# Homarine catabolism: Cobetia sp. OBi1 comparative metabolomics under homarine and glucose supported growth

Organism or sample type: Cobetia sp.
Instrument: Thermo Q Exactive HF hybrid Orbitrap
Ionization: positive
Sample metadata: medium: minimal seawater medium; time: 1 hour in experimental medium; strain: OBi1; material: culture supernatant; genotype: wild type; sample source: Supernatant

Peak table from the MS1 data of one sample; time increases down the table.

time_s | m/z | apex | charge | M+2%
656 | 299.155 | 3.3e4 | - | -
656 | 433.033 | 2.9e4 | - | -
656 | 172.097 | 2.5e4 | - | -
656 | 231.077 | 2.2e4 | - | -
656 | 371.327 | 2.2e4 | - | -
656 | 358.202 | 2.0e4 | - | -
656 | 137.082 | 1.7e4 | - | -
656 | 158.081 | 1.6e4 | - | -
656 | 180.109 | 1.6e4 | - | -
657 | 278.066 | 3.5e4 | - | -
657 | 310.045 | 3.1e4 | - | -
657 | 499.188 | 2.3e4 | - | -
657 | 153.091 | 2.3e4 | - | -
657 | 154.087 | 2.0e4 | - | -
657 | 612.985 | 1.9e4 | - | -
657 | 180.102 | 1.8e4 | - | -
657 | 176.092 | 4.0e4 | - | -
657 | 104.037 | 3.3e4 | - | -
659 | 340.349 | 2.8e4 | - | -
659 | 613.136 | 2.3e4 | - | -
660 | 227.853 | 2.2e4 | - | -
660 | 100.040 | 2.2e4 | - | -
660 | 75.094 | 2.1e4 | - | -
660 | 371.093 | 2.0e4 | - | -
660 | 258.111 | 1.8e4 | - | -
660 | 189.114 | 1.6e4 | - | -
661 | 355.369 | 2.3e4 | - | -
661 | 129.077 | 2.1e4 | - | -
661 | 419.001 | 1.7e4 | - | -
661 | 218.086 | 1.7e4 | - | -
662 | 113.071 | 1.4e5 | - | -
662 | 413.988 | 2.4e4 | - | -
662 | 135.077 | 2.3e4 | - | -
663 | 217.130 | 1.3e5 | - | -
663 | 160.074 | 1.0e5 | - | -
663 | 239.064 | 7.0e4 | - | -
663 | 158.166 | 2.4e4 | - | -
663 | 141.139 | 2.2e4 | - | -
663 | 322.911 | 1.9e4 | - | -
664 | 242.223 | 3.7e4 | - | -
664 | 162.076 | 2.7e4 | - | -
664 | 249.962 | 2.1e4 | - | -
664 | 148.112 | 2.0e4 | - | -
664 | 369.135 | 1.8e4 | - | -
664 | 242.106 | 1.7e4 | - | -
665 | 227.857 | 1.8e4 | - | -
666 | 151.062 | 3.1e4 | - | -
666 | 183.010 | 2.5e4 | - | -
666 | 401.888 | 2.2e4 | - | -
667 | 159.113 | 3.0e4 | - | -
667 | 370.983 | 1.9e4 | - | -
668 | 189.087 | 3.2e4 | - | -
668 | 355.935 | 2.6e4 | - | -
668 | 193.095 | 2.1e4 | - | -
668 | 680.480 | 1.9e4 | - | -
668 | 211.170 | 1.9e4 | - | -
670 | 84.082 | 1.8e4 | - | -
670 | 207.125 | 1.8e4 | - | -
670 | 299.044 | 2.7e4 | - | -
671 | 126.055 | 1.8e4 | - | -
671 | 101.080 | 1.8e4 | - | -
672 | 108.069 | 2.0e4 | - | -
673 | 429.016 | 2.8e4 | - | -
673 | 235.081 | 2.0e4 | - | -
673 | 556.843 | 1.8e4 | - | -
675 | 106.050 | 1.3e5 | - | -
676 | 222.950 | 2.6e4 | - | -
676 | 452.106 | 2.5e4 | - | -
676 | 177.114 | 2.0e4 | - | -
676 | 246.243 | 1.9e4 | - | -
677 | 478.866 | 3.9e4 | - | -
677 | 149.058 | 3.5e4 | - | -
678 | 132.102 | 1.2e5 | - | -
678 | 424.107 | 2.0e4 | - | -
678 | 148.112 | 1.9e4 | - | -
679 | 361.060 | 3.4e4 | - | -
680 | 171.077 | 1.4e5 | 1 | -
680 | 146.093 | 1.4e5 | - | -
680 | 252.083 | 3.4e4 | - | -
680 | 141.114 | 2.7e4 | - | -
680 | 249.016 | 2.6e4 | - | -
680 | 233.039 | 2.6e4 | - | -
680 | 115.095 | 2.1e4 | - | -
680 | 355.369 | 2.0e4 | - | -
680 | 680.481 | 1.7e4 | - | -
681 | 170.043 | 8.0e4 | - | -
681 | 101.108 | 3.8e4 | - | -
681 | 317.083 | 3.7e4 | - | -
681 | 85.029 | 3.1e4 | - | -
681 | 387.972 | 1.9e4 | - | -
681 | 167.093 | 1.8e4 | - | -
682 | 386.160 | 1.5e5 | 1 | -
682 | 90.056 | 1.0e5 | - | -
682 | 398.041 | 7.4e4 | - | -
682 | 207.999 | 4.0e4 | - | -
682 | 333.061 | 3.2e4 | - | -
682 | 399.891 | 2.8e4 | - | -
682 | 186.186 | 2.5e4 | - | -
682 | 195.123 | 2.4e4 | - | -
682 | 121.029 | 2.1e4 | - | -
682 | 227.854 | 2.0e4 | - | -
682 | 227.034 | 5.5e4 | - | -
682 | 214.007 | 4.4e4 | - | -
682 | 131.034 | 2.2e4 | - | -
682 | 159.113 | 2.1e4 | - | -
683 | 131.054 | 1.1e5 | - | -
683 | 268.061 | 4.1e4 | - | -
683 | 339.066 | 2.8e4 | - | -
683 | 145.986 | 2.1e4 | - | -
684 | 456.884 | 3.1e4 | - | -
684 | 240.103 | 1.8e4 | - | -
684 | 536.166 | 1.7e4 | - | -
685 | 178.123 | 3.2e4 | - | -
685 | 343.155 | 2.0e4 | - | -
685 | 65.027 | 1.8e4 | - | -
686 | 96.056 | 5.4e4 | - | -
686 | 499.060 | 2.2e4 | - | -
686 | 358.202 | 1.9e4 | - | -
687 | 112.062 | 1.2e5 | - | -
687 | 219.098 | 4.3e4 | - | -
687 | 120.056 | 3.4e4 | - | -
687 | 85.052 | 2.4e4 | - | -
687 | 70.041 | 2.3e4 | - | -
687 | 354.050 | 2.3e4 | - | -
687 | 193.095 | 2.0e4 | - | -
687 | 84.081 | 2.0e4 | - | -
687 | 126.092 | 1.7e4 | - | -
687 | 140.107 | 1.7e4 | - | -
687 | 157.097 | 1.7e4 | - | -
688 | 106.066 | 2.3e4 | - | -
689 | 215.089 | 2.4e4 | - | -
689 | 164.137 | 2.2e4 | - | -
689 | 100.051 | 2.1e4 | - | -
689 | 603.205 | 2.1e4 | - | -
689 | 273.254 | 2.1e4 | - | -
689 | 122.027 | 1.9e4 | - | -
689 | 412.890 | 1.7e4 | - | -
689 | 117.103 | 1.7e4 | - | -
690 | 396.917 | 8.4e4 | 1 | -
690 | 103.051 | 7.2e4 | - | -
690 | 132.077 | 6.0e4 | - | -
690 | 411.990 | 4.4e4 | - | -
690 | 140.038 | 2.8e4 | - | -
690 | 89.035 | 1.9e4 | - | -
690 | 147.081 | 1.7e4 | - | -
691 | 76.040 | 1.3e5 | - | -
691 | 352.909 | 3.4e4 | - | -
691 | 274.932 | 2.0e4 | - | -
691 | 182.165 | 1.8e4 | - | -
691 | 395.920 | 1.8e4 | - | -
691 | 129.077 | 1.7e4 | - | -
691 | 220.082 | 1.7e4 | - | -
691 | 188.128 | 1.6e4 | - | -
691 | 76.076 | 1.6e4 | - | -
692 | 175.108 | 1.3e5 | - | -
692 | 158.081 | 6.5e4 | - | -
692 | 140.071 | 2.3e4 | - | -
692 | 136.076 | 1.9e4 | - | -
692 | 101.080 | 1.7e4 | - | -
692 | 134.072 | 1.7e4 | - | -
693 | 128.954 | 1.3e5 | - | -
693 | 141.074 | 4.2e4 | - | -
693 | 181.011 | 3.7e4 | - | -
693 | 87.045 | 3.0e4 | - | -
693 | 208.170 | 2.0e4 | - | -
693 | 109.102 | 1.9e4 | - | -
693 | 144.081 | 1.8e4 | - | -
693 | 193.159 | 1.7e4 | - | -
694 | 360.151 | 6.1e4 | - | -
694 | 63.064 | 3.4e4 | - | -
694 | 153.091 | 2.0e4 | - | -
694 | 124.076 | 1.8e4 | - | -
694 | 99.092 | 1.7e4 | - | -
694 | 166.050 | 1.7e4 | - | -
695 | 75.101 | 1.5e5 | - | -
695 | 117.066 | 7.3e4 | - | -
695 | 346.010 | 4.2e4 | - | -
695 | 82.053 | 2.9e4 | - | -
695 | 140.959 | 2.8e4 | - | -
696 | 118.087 | 1.5e5 | - | -
696 | 95.025 | 1.2e5 | - | -
696 | 162.076 | 4.8e4 | - | -
696 | 354.940 | 2.3e4 | - | -
696 | 284.081 | 1.7e4 | - | -
697 | 294.952 | 4.4e4 | - | -
697 | 552.871 | 3.4e4 | - | -
697 | 144.066 | 2.7e4 | - | -
697 | 130.061 | 2.1e4 | - | -
697 | 147.056 | 2.0e4 | - | -
697 | 148.112 | 1.8e4 | - | -
697 | 140.038 | 2.7e4 | - | -
697 | 475.894 | 2.7e4 | - | -
697 | 229.073 | 1.9e4 | - | -
698 | 381.080 | 2.7e4 | - | -
699 | 88.040 | 3.2e4 | - | -
699 | 178.009 | 3.0e4 | - | -
699 | 456.883 | 2.3e4 | - | -
700 | 275.929 | 2.3e4 | - | -
700 | 395.920 | 1.7e4 | - | -
701 | 313.997 | 5.8e4 | - | -
701 | 470.938 | 2.1e4 | - | -
701 | 120.066 | 2.1e4 | - | -
702 | 547.916 | 2.3e4 | - | -
702 | 416.848 | 1.7e4 | - | -
703 | 75.101 | 1.5e5 | - | -
703 | 318.080 | 4.4e4 | - | -
703 | 218.937 | 3.8e4 | - | -
703 | 294.973 | 3.8e4 | - | -
703 | 300.977 | 3.3e4 | - | -
703 | 302.103 | 2.6e4 | - | -
703 | 416.862 | 1.7e4 | - | -
705 | 391.961 | 7.4e4 | - | -
705 | 474.894 | 6.6e4 | - | -
705 | 278.904 | 5.9e4 | - | -
705 | 469.939 | 5.9e4 | - | -
705 | 356.881 | 3.5e4 | - | -
705 | 335.979 | 3.0e4 | - | -
705 | 452.881 | 2.9e4 | - | -
707 | 171.092 | 1.9e4 | - | -
707 | 141.102 | 1.7e4 | - | -
707 | 128.071 | 1.7e4 | - | -
708 | 204.033 | 2.0e4 | - | -
708 | 355.012 | 2.0e4 | - | -
709 | 101.080 | 1.7e4 | - | -
710 | 201.033 | 6.6e4 | - | -
710 | 278.995 | 3.7e4 | - | -
711 | 233.077 | 2.1e4 | - | -
711 | 79.042 | 1.6e4 | - | -
712 | 176.103 | 9.7e4 | - | -
712 | 390.965 | 2.0e4 | - | -
713 | 198.085 | 1.7e4 | - | -
714 | 118.062 | 2.1e4 | - | -
716 | 105.043 | 8.1e4 | - | -
717 | 262.140 | 6.3e4 | - | -
719 | 214.058 | 3.0e4 | - | -
719 | 371.327 | 1.6e4 | - | -
720 | 233.125 | 2.3e4 | - | -
720 | 224.015 | 2.0e4 | - | -
720 | 318.301 | 1.8e4 | - | -
720 | 228.998 | 1.7e4 | - | -
720 | 264.007 | 1.9e4 | - | -
720 | 182.997 | 1.9e4 | - | -
720 | 124.076 | 1.7e4 | - | -
722 | 286.096 | 8.0e4 | - | -
722 | 243.059 | 7.7e4 | - | -
722 | 227.082 | 4.5e4 | - | -
722 | 265.041 | 3.6e4 | - | -
722 | 293.031 | 3.3e4 | - | -
722 | 247.129 | 2.8e4 | - | -
722 | 275.135 | 2.5e4 | - | -
722 | 232.969 | 2.3e4 | - | -
722 | 311.057 | 2.2e4 | - | -
722 | 181.011 | 2.0e4 | - | -
722 | 354.051 | 1.7e4 | - | -
722 | 330.089 | 1.7e4 | - | -
722 | 189.005 | 7.4e4 | - | -
722 | 226.048 | 4.0e4 | - | -
722 | 268.155 | 1.7e4 | - | -
723 | 106.053 | 4.2e4 | - | -
723 | 202.033 | 2.9e4 | - | -
723 | 258.022 | 2.5e4 | - | -
723 | 349.018 | 2.0e4 | - | -
723 | 346.067 | 1.8e4 | - | -
723 | 208.050 | 1.8e4 | - | -
724 | 216.995 | 1.4e5 | - | -
724 | 127.025 | 1.1e5 | - | -
724 | 195.013 | 5.3e4 | - | -
724 | 190.057 | 3.4e4 | - | -
724 | 172.025 | 3.2e4 | - | -
724 | 277.054 | 2.4e4 | - | -
726 | 106.087 | 1.5e5 | - | -
726 | 162.009 | 3.0e4 | - | -
726 | 314.147 | 1.9e4 | - | -
727 | 145.061 | 2.0e4 | - | -
727 | 76.076 | 1.7e4 | - | -
729 | 273.254 | 1.7e4 | - | -
731 | 181.011 | 1.7e4 | - | -
731 | 275.929 | 1.7e4 | - | -
732 | 233.113 | 3.7e4 | - | -
732 | 151.087 | 1.9e4 | - | -
732 | 402.885 | 1.9e4 | - | -
733 | 370.983 | 2.0e4 | - | -
733 | 351.938 | 1.8e4 | - | -
733 | 216.096 | 1.8e4 | - | -
733 | 99.092 | 1.7e4 | - | -
733 | 315.921 | 1.6e4 | - | -
734 | 308.078 | 2.1e4 | - | -
735 | 75.101 | 1.4e5 | - | -
735 | 62.983 | 9.8e4 | - | -
735 | 299.044 | 1.8e4 | - | -
736 | 106.053 | 3.1e4 | - | -
741 | 86.061 | 1.3e5 | - | -
741 | 111.040 | 2.3e4 | - | -
742 | 242.106 | 1.7e4 | - | -
742 | 180.087 | 1.7e4 | - | -
742 | 97.077 | 1.3e5 | - | -
743 | 181.011 | 1.8e4 | - | -
743 | 392.116 | 1.7e4 | - | -
744 | 433.104 | 4.2e4 | - | -
744 | 637.227 | 2.8e4 | - | -
744 | 476.165 | 2.3e4 | - | -
744 | 76.076 | 2.0e4 | - | -
744 | 415.102 | 2.0e4 | - | -
744 | 747.268 | 1.7e4 | - | -
745 | 393.120 | 1.4e5 | - | -
745 | 615.246 | 1.2e5 | 1 | -
745 | 434.138 | 9.7e4 | - | -
745 | 731.304 | 7.0e4 | - | -
745 | 374.195 | 2.7e4 | - | -
745 | 398.125 | 2.1e4 | - | -
745 | 730.298 | 2.1e4 | - | -
745 | 614.241 | 1.9e4 | - | -
745 | 563.091 | 1.9e4 | - | -
745 | 240.104 | 1.8e4 | - | -
746 | 399.128 | 1.1e5 | - | -
746 | 461.129 | 6.9e4 | - | -
746 | 106.053 | 3.4e4 | - | -
746 | 726.348 | 2.7e4 | - | -
746 | 337.154 | 2.3e4 | - | -
746 | 477.104 | 1.7e4 | - | -
747 | 371.187 | 1.1e5 | - | -
747 | 483.111 | 3.6e4 | - | -
747 | 481.120 | 3.1e4 | - | -
747 | 375.139 | 2.3e4 | - | -
747 | 588.234 | 2.1e4 | - | -
747 | 282.031 | 2.0e4 | - | -
747 | 85.040 | 1.8e4 | - | -
748 | 418.160 | 6.6e4 | - | -
749 | 106.053 | 3.4e4 | - | -
749 | 417.126 | 3.0e4 | - | -
749 | 649.109 | 1.8e4 | - | -
751 | 241.111 | 2.8e4 | - | -
752 | 95.025 | 1.2e5 | - | -
752 | 128.071 | 1.8e4 | - | -
753 | 182.166 | 2.0e4 | - | -
754 | 315.921 | 1.8e4 | - | -
754 | 144.113 | 1.7e4 | - | -
755 | 278.996 | 2.1e4 | - | -
758 | 137.984 | 7.6e4 | - | -
758 | 179.011 | 1.7e4 | - | -
759 | 106.053 | 3.4e4 | - | -
759 | 168.946 | 1.9e4 | - | -
759 | 299.044 | 1.8e4 | - | -
759 | 416.862 | 1.7e4 | - | -
761 | 294.952 | 4.2e4 | - | -
761 | 133.064 | 1.8e4 | - | -
761 | 402.885 | 1.7e4 | - | -
762 | 456.883 | 1.7e4 | - | -
764 | 171.092 | 2.0e4 | - | -
764 | 167.107 | 1.7e4 | - | -
764 | 106.053 | 2.8e4 | - | -
765 | 382.877 | 2.9e4 | - | -
765 | 273.254 | 1.8e4 | - | -
766 | 401.888 | 3.0e4 | - | -
766 | 317.046 | 3.0e4 | - | -
766 | 375.938 | 3.0e4 | - | -
766 | 216.114 | 2.0e4 | - | -
768 | 399.891 | 2.7e4 | - | -
768 | 294.973 | 1.8e4 | - | -
769 | 90.092 | 1.2e5 | - | -
771 | 227.212 | 2.0e4 | - | -
771 | 422.870 | 2.0e4 | - | -
772 | 120.973 | 3.0e4 | - | -
773 | 400.888 | 9.9e4 | - | -
773 | 322.911 | 4.2e4 | - | -
773 | 96.958 | 3.7e4 | - | -
773 | 304.900 | 1.8e4 | - | -
773 | 85.040 | 1.7e4 | - | -
775 | 301.068 | 1.8e4 | - | -
775 | 441.902 | 1.7e4 | - | -
777 | 122.007 | 5.1e4 | - | -
777 | 374.904 | 1.9e4 | - | -
778 | 71.061 | 1.3e5 | - | -
778 | 162.929 | 3.8e4 | - | -
778 | 397.916 | 2.0e4 | - | -
778 | 392.961 | 1.9e4 | - | -
779 | 75.101 | 1.2e5 | - | -
780 | 118.087 | 1.4e5 | - | -
780 | 143.049 | 1.8e4 | - | -
780 | 397.399 | 1.8e4 | - | -
781 | 144.928 | 8.1e4 | - | -
781 | 457.880 | 2.2e4 | - | -
781 | 75.094 | 1.7e4 | - | -
782 | 71.061 | 1.4e5 | - | -
782 | 72.045 | 2.0e4 | - | -
782 | 323.064 | 1.7e4 | - | -
782 | 133.064 | 1.6e4 | - | -
784 | 75.101 | 1.2e5 | - | -
785 | 62.983 | 1.3e5 | - | -
785 | 111.092 | 1.1e5 | - | -
785 | 280.984 | 2.0e4 | - | -
785 | 179.011 | 1.7e4 | - | -
786 | 86.061 | 1.1e5 | - | -
786 | 136.950 | 2.2e4 | - | -
787 | 351.938 | 2.3e4 | - | -
788 | 500.891 | 1.7e4 | - | -
789 | 183.161 | 1.8e4 | - | -
791 | 164.137 | 1.7e4 | - | -
792 | 309.974 | 2.4e4 | - | -
792 | 329.018 | 2.0e4 | - | -
